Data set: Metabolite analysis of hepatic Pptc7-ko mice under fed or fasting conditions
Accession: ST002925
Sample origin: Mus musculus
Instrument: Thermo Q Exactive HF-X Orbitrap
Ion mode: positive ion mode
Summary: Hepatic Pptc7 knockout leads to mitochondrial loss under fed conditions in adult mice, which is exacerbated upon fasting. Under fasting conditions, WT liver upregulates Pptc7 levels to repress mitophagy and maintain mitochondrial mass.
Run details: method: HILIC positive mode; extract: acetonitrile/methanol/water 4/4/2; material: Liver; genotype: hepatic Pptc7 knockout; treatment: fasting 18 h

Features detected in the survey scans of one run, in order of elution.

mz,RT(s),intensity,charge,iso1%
862.5527,561,3.7e5,-,-
203.0526,561,3.0e5,-,-
240.1204,562,1.0e6,-,-
323.0399,562,9.0e5,1,22
282.0134,562,4.8e5,-,-
320.0650,563,5.2e5,-,-
241.0494,563,1.1e6,-,-
338.9673,563,5.3e5,-,-
502.9732,563,3.5e5,-,-
136.0757,564,1.2e6,-,-
165.0545,564,1.1e6,-,-
226.0448,564,4.0e5,-,-
231.0005,565,4.1e5,-,-
123.0442,565,3.9e5,-,-
187.0366,565,3.9e5,-,-
104.0879,566,5.0e5,-,-
263.9848,566,3.4e5,-,-
379.9938,567,7.8e5,-,-
207.0795,567,4.8e5,-,-
106.0459,567,2.8e5,-,-
104.1761,567,1.8e6,-,-
420.9704,567,7.1e5,-,-
84.0813,567,6.9e5,-,-
104.0398,568,7.8e5,-,-
446.3108,568,3.9e5,-,-
665.4603,568,3.8e5,-,-
130.0500,568,1.7e6,-,-
260.1491,568,1.6e6,1,15
233.0508,568,9.9e5,-,-
172.0603,568,5.0e5,-,-
171.0764,568,4.1e5,-,-
162.0760,568,3.7e5,-,-
84.0450,568,3.0e5,-,-
309.0368,568,3.0e5,-,-
269.0808,568,2.9e5,-,-
220.2221,568,2.8e5,-,-
84.0814,569,9.6e5,-,-
174.0501,569,6.1e5,-,-
104.0712,570,3.9e5,-,-
139.1230,570,3.3e5,-,-
148.0968,570,6.3e5,-,-
104.3681,570,4.1e5,-,-
104.1764,572,1.2e6,-,-
188.1756,572,3.1e5,-,-
69.0454,572,2.9e5,-,-
120.9663,573,3.3e5,-,-
119.0816,574,6.7e5,-,-
240.0953,576,6.4e5,-,-
218.1135,576,5.3e5,-,-
201.0869,576,5.1e5,-,-
201.1961,576,4.4e5,-,-
444.2953,576,3.0e5,1,31
160.0369,577,3.2e6,1,9
688.1561,577,9.4e5,1,23
710.1383,577,3.2e5,1,19
128.9536,578,5.5e5,-,-
74.0971,579,2.1e6,1,5
113.1076,580,3.1e5,-,-
225.2073,581,9.2e5,-,-
274.2739,581,7.8e5,1,18
374.2535,581,3.2e5,-,-
681.4832,581,2.8e5,-,-
198.0873,581,3.3e6,1,9
686.4389,581,4.0e5,-,-
158.0403,581,3.8e5,-,-
157.0455,581,3.1e5,-,-
351.0014,581,3.0e5,-,-
86.0970,582,9.9e5,-,-
455.1264,582,5.8e5,1,19
95.0609,583,9.2e5,-,-
163.0478,583,5.0e5,-,-
158.1288,583,5.9e5,-,-
136.0870,583,3.5e5,-,-
148.0345,584,9.1e5,-,-
378.1328,584,5.4e5,1,18
164.1281,584,3.7e5,-,-
277.0472,586,3.0e5,-,-
160.0343,587,1.7e6,-,-
255.0651,587,5.9e5,-,-
157.0972,587,1.1e6,1,8
778.5157,587,7.7e5,1,54
227.0072,587,7.2e5,-,-
418.2798,587,6.8e5,1,30
228.0865,587,5.0e5,-,-
220.9989,587,2.9e5,-,-
218.1751,588,2.6e6,1,11
781.5552,588,9.9e5,-,-
685.4357,588,8.6e5,-,-
804.5513,588,6.6e5,-,-
828.5512,588,6.3e5,1,57
473.2647,588,4.7e5,-,-
101.0715,588,4.2e5,-,-
212.0950,589,1.9e6,-,-
721.5071,589,1.5e6,1,48
372.2381,589,1.5e6,1,20
234.0770,589,9.1e5,1,7
288.2532,589,3.6e5,1,18
155.0427,590,7.3e5,-,-
145.0972,590,5.8e5,-,-
173.0921,590,4.0e5,-,-
766.5170,590,3.5e5,1,56
132.0657,590,3.0e5,-,-
111.0556,590,4.8e5,-,-
80.0501,590,3.0e5,-,-
123.0555,591,2.5e6,1,6
143.0816,591,2.0e6,1,6
370.2225,592,3.2e5,1,25
298.1649,592,3.0e5,-,-
978.3205,592,1.8e6,1,43
221.0035,592,4.4e5,-,-
190.0257,593,1.4e6,1,3
416.2642,593,6.6e5,1,25
118.1228,593,4.6e5,-,-
111.0920,593,4.1e5,-,-
144.9822,594,2.2e6,1,5
976.3053,594,1.4e6,1,36
320.2067,594,9.0e5,1,16
153.0329,594,6.8e5,-,-
111.0556,594,7.3e5,1,7
261.1445,594,5.0e5,-,-
69.0454,594,3.4e5,-,-
105.0428,595,3.0e6,-,-
124.0871,595,8.9e5,-,-
974.2890,595,4.2e5,1,48
120.0810,595,3.2e5,-,-
950.2891,596,9.7e5,1,40
230.2478,596,5.1e5,-,-
101.0715,596,4.6e5,-,-
176.1645,596,1.5e6,-,-
364.8535,596,6.4e5,2,50
116.1073,596,4.8e5,-,-
708.5126,596,3.7e5,-,-
241.1546,596,2.9e5,-,-
948.2736,597,5.3e5,1,37
186.1124,597,1.3e6,1,9
247.0577,597,1.1e6,-,-
86.0970,597,8.8e5,1,7
157.0972,597,6.3e5,-,-
261.1263,597,4.2e5,-,-
360.2380,597,3.7e5,1,24
460.2694,597,3.2e5,-,-
132.0768,598,2.8e6,1,4
356.2066,598,2.7e6,1,20
381.0854,598,1.6e6,1,11
241.0294,598,1.4e6,1,7
302.1420,598,8.6e5,1,13
414.2484,598,5.7e5,1,26
403.0674,598,4.2e5,-,-
120.0478,598,3.8e5,-,-
189.1233,599,3.1e6,1,10
136.0618,599,2.9e6,1,7
808.1463,599,2.0e6,1,36
780.5513,599,1.2e6,1,52
315.1086,599,9.1e5,1,13
830.1279,599,7.4e5,1,36
211.1053,599,7.1e5,-,-
610.0924,599,5.5e5,1,20
117.0662,599,5.4e5,-,-
804.5511,599,4.1e5,1,49
828.5513,599,4.0e5,1,57
84.0814,599,4.0e5,-,-
174.0873,599,3.4e5,-,-
588.1103,599,2.9e6,1,19
922.2582,599,5.9e5,1,38
100.0762,599,4.9e5,-,-
364.1171,599,3.8e5,-,-
220.1180,599,3.5e5,-,-
445.1387,599,3.0e5,-,-
143.0815,600,2.3e6,-,-
183.0434,600,4.8e5,-,-
100.0874,601,6.7e5,-,-
129.1023,601,3.7e5,-,-
107.0838,601,3.4e5,-,-
768.5324,601,6.3e5,1,49
248.1856,602,1.5e6,1,14
232.1543,602,6.4e5,1,14
368.0943,602,6.1e5,-,-
157.1699,602,2.8e5,-,-
164.0739,603,3.0e6,1,8
147.0474,603,2.6e6,1,8
102.0918,603,1.6e6,-,-
190.1186,603,1.5e6,-,-
169.9858,603,1.4e6,-,-
305.0471,603,8.1e5,-,-
130.1592,603,4.5e5,-,-
288.2896,603,4.1e5,-,-
420.0152,603,3.1e5,-,-
358.2223,604,3.5e6,1,20
127.0504,604,1.1e6,-,-
144.0655,604,6.3e5,-,-
191.1024,604,5.9e5,-,-
476.2287,604,5.6e5,-,-
290.1597,604,5.1e5,-,-
254.0998,604,4.6e5,-,-
773.0771,604,3.3e6,1,21
134.0811,604,1.6e6,-,-
189.0306,604,1.1e6,-,-
246.0218,604,9.8e5,-,-
302.0870,604,9.5e5,-,-
234.0767,604,8.8e5,-,-
525.0443,604,7.9e5,-,-
648.0623,604,6.7e5,-,-
147.0222,604,5.3e5,-,-
162.0760,604,3.3e5,-,-
354.0784,605,4.5e5,-,-
214.1074,605,3.5e5,-,-
163.9778,606,5.8e5,-,-
413.9975,606,4.7e5,-,-
211.0126,607,2.0e6,-,-
270.0101,607,5.0e5,-,-
893.1359,607,5.0e5,-,-
330.0098,607,4.4e5,-,-
398.0331,607,3.2e6,1,8
518.0924,607,3.0e6,-,-
127.0190,607,2.9e6,-,-
780.5509,607,9.5e5,-,-
939.6160,607,9.2e5,-,-
393.0776,607,7.6e5,-,-
630.0737,607,7.5e5,-,-
520.0892,607,6.8e5,-,-
505.0579,607,5.1e5,-,-
884.6228,607,4.7e5,-,-
876.6105,607,4.4e5,-,-
813.6024,608,9.9e5,2,51
697.1006,608,7.7e5,1,44
149.0379,608,7.5e5,-,-
938.6183,608,6.7e5,-,-
80.9644,608,6.0e5,-,-
768.1203,608,5.9e5,-,-
168.0479,608,5.7e5,-,-
822.1158,608,4.5e5,-,-
824.5933,608,4.4e5,-,-
130.0221,608,3.5e5,-,-
204.3124,609,1.7e6,-,-
688.5871,609,1.1e6,1,59
332.1450,609,8.8e5,-,-
699.5784,609,5.5e5,-,-
125.6766,609,1.2e6,-,-
126.3692,609,1.1e6,-,-
116.0708,610,2.5e6,-,-
204.8392,610,2.3e6,-,-
203.4109,610,2.2e6,-,-
350.1015,610,1.8e6,1,12
407.2388,610,1.1e6,-,-
400.0292,610,4.4e5,-,-
663.1186,610,9.0e5,-,-
413.0896,610,8.2e5,-,-
100.1122,610,4.7e5,-,-
145.0495,611,2.9e6,1,11
144.1019,611,2.8e6,-,-
104.0710,611,1.8e6,-,-
866.1938,611,6.3e5,-,-
372.0833,611,6.2e5,-,-
202.6436,611,3.6e5,-,-
126.0551,611,1.8e6,-,-
134.1175,611,1.6e6,-,-
282.1000,611,7.0e5,-,-
266.0550,611,7.0e5,-,-
560.0849,611,4.2e5,-,-
596.0765,612,1.8e6,1,19
346.2224,612,1.5e6,1,25
168.0325,612,1.5e6,-,-
367.1496,612,1.3e6,-,-
270.0639,613,3.2e6,-,-
575.1402,613,1.1e6,-,-
176.1644,613,8.1e5,-,-
597.1244,613,3.3e5,-,-
400.3418,613,2.9e5,-,-
310.0565,613,3.2e6,1,9
136.0618,613,2.8e6,-,-
259.0923,613,1.7e6,-,-
160.1081,613,5.4e5,-,-
332.0382,613,5.0e5,-,-
332.3308,613,3.1e5,-,-
88.0762,614,1.6e6,-,-
189.0758,614,5.7e5,-,-
390.2483,614,5.6e5,-,-
129.1022,614,3.6e5,-,-
663.4536,614,2.7e6,1,51
222.0549,614,1.4e6,1,14
542.0686,614,9.3e5,-,-
270.1310,614,8.2e5,-,-
248.4027,614,8.0e5,-,-
680.4800,614,4.5e5,1,53
407.1105,614,3.9e5,-,-
134.1176,615,2.2e6,-,-
105.0427,615,2.1e6,-,-
102.0917,615,2.1e6,1,6
74.0971,615,1.4e6,-,-
144.9822,615,7.5e5,-,-
222.0048,615,6.2e5,-,-
146.0188,615,5.8e5,-,-
249.1069,615,3.3e5,-,-
247.1970,615,3.0e5,-,-
104.9927,616,1.4e6,-,-
140.0019,616,5.4e5,-,-
146.9803,616,3.3e5,-,-
852.1793,616,8.7e5,1,30
225.2073,616,7.8e5,-,-
206.0774,616,3.6e5,-,-
244.2634,616,3.0e5,-,-
186.9954,616,2.9e5,-,-
165.0509,617,1.5e6,-,-
118.1229,617,5.9e5,-,-
247.8939,617,5.5e5,-,-
247.1946,617,5.4e5,-,-
249.1097,617,5.2e5,-,-
316.9824,617,3.9e5,-,-
185.9599,617,3.6e5,-,-
139.1229,617,2.9e5,-,-
372.0834,618,1.2e6,1,14
274.2739,618,7.2e5,-,-
182.0317,618,4.2e5,-,-
86.0606,618,1.1e6,-,-
178.1074,618,4.9e5,-,-
132.1020,619,2.9e6,1,8
116.0709,619,2.1e6,-,-
70.0658,619,1.4e6,-,-
197.0896,619,1.2e6,1,8
360.2011,619,1.0e6,-,-
247.1288,619,9.1e5,-,-
792.5324,619,4.4e5,1,55
97.0765,619,4.3e5,-,-
147.0764,619,3.8e5,-,-
649.1048,619,3.6e5,-,-
203.1391,619,3.4e5,-,-
245.1497,619,3.3e5,-,-
138.0550,619,2.8e5,-,-
74.0607,619,3.4e6,1,4
688.1140,619,2.9e6,1,26
157.0608,619,1.8e6,1,8
148.0968,619,1.5e6,-,-
664.1164,619,1.4e6,1,30
721.5068,619,1.3e6,-,-
359.2034,619,9.1e5,-,-
371.1130,619,7.8e5,1,12
710.0956,619,6.1e5,1,21
382.1706,619,5.6e5,-,-
400.1326,619,5.3e5,-,-
111.0556,619,3.5e5,-,-
260.1491,619,3.4e5,-,-
704.0808,619,3.1e5,-,-
100.0398,619,3.0e5,-,-
340.1753,620,2.4e6,1,21
161.0920,620,1.1e6,-,-
126.1027,620,8.2e5,-,-
246.1448,620,6.6e5,-,-
378.1507,620,5.2e5,-,-
374.2171,620,4.3e5,-,-
240.0842,620,3.6e5,-,-
146.0812,620,3.3e5,-,-
84.0450,620,3.1e5,-,-
88.0763,621,2.5e6,-,-
838.1642,621,1.7e6,1,29
164.0293,621,3.7e5,-,-
257.1242,621,7.9e5,-,-
100.0874,622,1.0e6,-,-
245.0742,622,3.8e5,-,-
224.1281,622,2.9e5,-,-
138.0581,622,1.1e6,-,-
766.5171,622,9.5e5,1,52
386.2171,622,9.3e5,1,23
685.4355,622,4.2e5,-,-
145.0971,622,3.7e5,-,-
367.1433,623,1.5e6,1,20
722.5102,623,6.5e5,1,28
246.0794,623,5.3e5,-,-
120.0478,623,4.1e5,-,-
473.2646,623,4.1e5,-,-
518.2751,623,3.4e5,-,-
104.9927,624,1.1e6,-,-
131.0816,624,9.2e5,-,-
170.0923,624,4.0e5,-,-
134.0188,624,3.7e5,-,-
111.0556,624,3.1e5,-,-
190.1186,624,2.0e6,1,9
276.1264,624,1.7e6,1,12
69.0454,624,3.6e5,-,-
117.0661,624,3.5e5,-,-
157.1699,624,3.2e5,-,-
105.0427,625,2.1e6,1,5
162.1124,625,1.8e6,-,-
126.1028,625,1.3e6,-,-
116.1073,625,5.3e5,-,-
217.1183,625,4.0e5,-,-
120.0810,625,3.8e5,-,-
211.0124,625,7.9e5,-,-
169.9858,626,3.4e6,-,-
310.0565,626,9.2e5,-,-
348.0900,626,5.2e5,-,-
90.0919,626,5.0e5,-,-
132.1560,626,3.9e5,-,-
308.0979,626,3.8e5,-,-
326.1080,627,1.2e6,1,11
290.0869,627,8.4e5,-,-
457.1116,627,2.8e5,-,-
148.0791,627,7.8e5,-,-
824.1470,627,3.7e5,1,40
546.2812,627,2.9e5,-,-
115.0506,627,2.8e5,-,-
